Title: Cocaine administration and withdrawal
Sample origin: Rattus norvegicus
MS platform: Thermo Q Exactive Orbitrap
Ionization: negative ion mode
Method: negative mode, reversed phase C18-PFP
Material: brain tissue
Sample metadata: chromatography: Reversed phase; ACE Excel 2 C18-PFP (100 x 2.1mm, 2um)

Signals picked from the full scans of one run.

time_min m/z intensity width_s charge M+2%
1.04 154.1 9.3e3 3 - -
1.04 628.1 7.8e3 2 1 -
1.04 300.1 5.4e3 3 - -
1.05 975.7 3.4e4 4 1 -
1.05 253.1 2.0e4 4 - -
1.05 245.1 1.2e4 2 1 -
1.05 402.1 1.1e4 2 1 -
1.05 447.2 7.2e3 2 - -
1.05 271.1 7.0e3 3 - -
1.06 976.1 2.7e4 4 1 -
1.06 121.1 2.0e4 4 - -
1.06 217.1 8.2e3 3 - -
1.06 337.1 6.9e3 2 - -
1.06 729.1 6.0e3 3 - -
1.06 975.2 5.4e3 4 - -
1.07 145.0 1.1e4 2 - -
1.07 242.0 1.1e4 2 - -
1.09 254.1 2.2e4 2 - -
1.11 665.2 7.4e3 3 1 10
1.11 849.0 5.7e3 6 1 -
1.11 299.1 2.6e4 2 1 5
1.12 995.9 6.5e3 3 1 -
1.13 286.1 1.1e4 2 - -
1.13 168.1 1.0e4 2 - -
1.14 355.1 1.2e4 3 1 -
1.14 322.1 8.7e3 2 1 -
1.14 632.1 8.6e3 2 1 -
1.14 577.3 2.7e4 3 1 11
1.14 276.1 2.0e4 4 1 -
1.14 553.0 6.5e3 3 1 16
1.15 255.2 3.4e4 2 1 -
1.15 233.1 1.2e4 2 1 26
1.15 281.2 1.1e4 2 - -
1.15 227.2 7.3e3 2 1 -
1.15 542.1 6.3e3 2 1 -
1.15 170.1 5.8e3 2 - -
1.18 494.8 1.0e4 2 1 13
1.19 494.1 3.6e4 2 - -
1.19 929.1 9.2e3 2 1 11
1.19 359.1 7.4e3 3 1 -
